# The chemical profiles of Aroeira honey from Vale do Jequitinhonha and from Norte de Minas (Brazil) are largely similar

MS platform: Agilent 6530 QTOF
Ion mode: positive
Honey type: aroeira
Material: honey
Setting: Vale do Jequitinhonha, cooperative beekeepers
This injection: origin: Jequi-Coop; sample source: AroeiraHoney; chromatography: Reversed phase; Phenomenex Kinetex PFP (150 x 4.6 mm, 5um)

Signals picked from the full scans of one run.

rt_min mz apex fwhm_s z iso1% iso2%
11.39 375.073 1.8e3 3 - - -
11.39 163.004 1.8e3 6 - - -
11.39 190.999 1.8e3 3 - - -
11.39 105.032 1.7e3 5 - - -
11.39 521.167 1.7e3 4 - - -
11.39 209.007 1.5e3 6 - - -
11.39 240.991 1.5e3 4 - - -
11.39 297.235 1.5e3 4 - - -
11.39 107.048 1.5e3 6 - - -
11.39 403.130 1.5e3 8 - - -
11.39 451.021 1.3e3 4 - - -
11.39 369.098 1.3e3 3 - - -
11.39 455.032 1.3e3 5 - - -
11.39 503.179 1.3e3 4 - - -
11.39 233.071 1.2e3 7 - - -
11.39 277.101 1.2e3 4 - - -
11.39 250.071 1.2e3 3 - - -
11.39 263.118 1.2e3 6 - - -
11.39 222.021 1.1e3 5 - - -
11.39 147.981 1.1e3 5 - - -
11.40 108.055 3.2e3 5 - - -
11.40 237.037 1.7e3 5 - - -
11.40 160.989 1.7e3 7 - - -
11.40 247.081 1.6e3 5 - - -
11.40 261.126 1.2e3 8 - - -
11.40 223.024 1.2e3 4 - - -
11.40 198.127 1.2e3 5 - - -
11.40 273.003 1.2e3 4 - - -
11.41 391.207 4.2e3 4 1 24 -
11.41 254.112 4.1e3 5 - - -
11.41 235.094 2.2e3 4 - - -
11.41 109.062 2.1e3 5 - - -
11.41 331.104 2.0e3 6 - - -
11.41 347.167 1.9e3 6 - - -
11.41 287.015 1.5e3 5 - - -
11.41 122.128 1.2e3 13 - - -
11.41 111.041 1.1e3 10 - - -
11.42 285.129 4.4e3 3 - - -
11.42 493.224 4.0e3 5 1 29 -
11.42 332.137 2.2e3 16 - - -
11.42 393.150 2.2e3 4 - - -
11.42 393.183 2.2e3 6 - - -
11.42 268.063 1.5e3 17 - - -
11.42 488.266 1.3e3 6 - - -
11.43 205.078 1.5e3 3 - - -
11.43 135.115 1.3e3 21 - - -
11.43 403.188 1.1e3 8 - - -
11.43 247.128 4.1e3 3 - - -
11.43 207.136 2.7e3 5 - - -
11.43 339.224 1.4e3 3 - - -
11.43 170.993 1.1e3 8 - - -
11.44 633.177 3.4e3 5 1 42 -
11.44 151.109 1.8e3 17 - - -
11.44 174.089 1.6e3 6 - - -
11.44 273.104 1.3e3 8 - - -
11.44 211.126 1.2e3 6 - - -
11.45 120.074 1.5e3 3 - - -
11.45 253.136 1.1e3 5 - - -
11.45 144.100 1.0e3 3 - - -
11.46 118.916 2.1e3 10 - - -
11.46 126.966 1.5e3 13 - - -
11.46 217.103 1.2e3 8 - - -
11.47 144.042 3.3e3 6 - - -
11.47 273.165 1.6e3 9 - - -
11.48 121.048 4.5e3 9 - - -
11.48 155.104 1.6e3 7 - - -
11.48 352.094 1.6e3 5 - - -
11.48 109.069 1.4e3 10 - - -
11.48 135.044 1.2e3 5 - - -
11.48 363.109 1.1e3 4 - - -
11.48 109.074 2.4e3 7 - - -
11.48 270.084 1.9e3 4 - - -
11.48 395.198 1.5e3 8 - - -
11.48 391.281 1.3e3 34 - - -
11.50 283.145 2.4e3 3 - - -
11.50 449.787 1.2e3 5 - - -
11.50 317.124 1.2e3 7 - - -
11.50 373.182 1.1e3 4 - - -
11.50 172.037 1.1e3 14 - - -
11.51 384.201 3.8e3 4 2 36 -
11.51 163.072 2.5e3 10 - - -
11.51 350.103 1.1e3 3 - - -
11.51 253.141 1.1e3 8 - - -
11.52 267.117 3.8e3 5 - - -
11.52 225.146 2.8e3 10 - - -
11.52 171.147 2.7e3 5 - - -
11.52 121.098 2.1e3 8 - - -
11.52 149.094 1.5e3 22 - - -
11.52 295.111 1.5e3 15 - - -
11.52 449.791 1.4e3 4 - - -
11.52 297.241 1.3e3 7 - - -
11.52 410.170 1.3e3 6 - - -
11.52 515.152 1.1e3 4 - - -
11.53 296.126 3.6e3 4 - - -
11.53 235.092 2.3e3 6 - - -
11.53 377.148 2.0e3 6 1 40 -
11.53 149.056 1.9e3 6 - - -
11.53 259.123 1.8e3 7 - - -
11.53 195.066 1.4e3 7 - - -
11.53 745.421 1.3e3 5 - - -
